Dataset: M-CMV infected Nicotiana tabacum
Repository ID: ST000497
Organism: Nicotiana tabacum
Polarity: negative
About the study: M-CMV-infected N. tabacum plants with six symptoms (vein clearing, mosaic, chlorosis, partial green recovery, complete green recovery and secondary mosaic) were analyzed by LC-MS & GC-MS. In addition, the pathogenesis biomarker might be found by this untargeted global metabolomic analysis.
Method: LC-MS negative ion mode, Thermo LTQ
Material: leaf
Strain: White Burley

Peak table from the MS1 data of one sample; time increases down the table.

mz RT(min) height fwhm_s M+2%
174.1 5.48 1.2e3 11 -
995.0 5.48 1.2e3 8 -
611.3 5.49 3.5e3 5 -
400.1 5.49 3.2e3 2 -
648.9 5.49 2.6e3 9 -
625.5 5.49 2.1e3 4 -
246.2 5.49 1.3e3 2 -
682.8 5.50 4.5e3 9 -
758.9 5.50 4.4e3 4 -
982.2 5.50 4.3e3 4 -
476.7 5.50 3.7e3 4 -
565.7 5.50 3.3e3 13 -
755.4 5.50 2.9e3 14 -
684.7 5.50 2.6e3 5 -
449.5 5.50 1.8e3 11 -
424.6 5.50 1.6e3 6 -
741.7 5.50 1.5e3 3 -
524.6 5.50 1.5e3 4 -
984.4 5.50 1.3e3 4 -
457.6 5.50 1.3e3 3 -
702.9 5.50 1.2e3 5 -
189.2 5.50 9.3e2 3 -
343.4 5.50 4.7e3 7 -
585.3 5.50 2.5e3 3 -
696.7 5.50 1.9e3 9 -
392.4 5.50 1.8e3 7 -
264.4 5.50 1.5e3 4 -
925.1 5.50 1.1e3 2 -
406.6 5.51 4.5e3 14 -
721.5 5.51 4.5e3 2 -
465.5 5.51 3.1e3 13 -
814.7 5.51 3.0e3 14 -
354.8 5.51 2.4e3 4 -
781.8 5.51 1.7e3 3 -
852.6 5.51 1.5e3 8 -
902.0 5.51 1.5e3 7 -
276.7 5.51 1.3e3 3 -
972.6 5.51 1.3e3 3 -
180.1 5.51 1.2e3 4 -
132.2 5.51 1.1e3 2 -
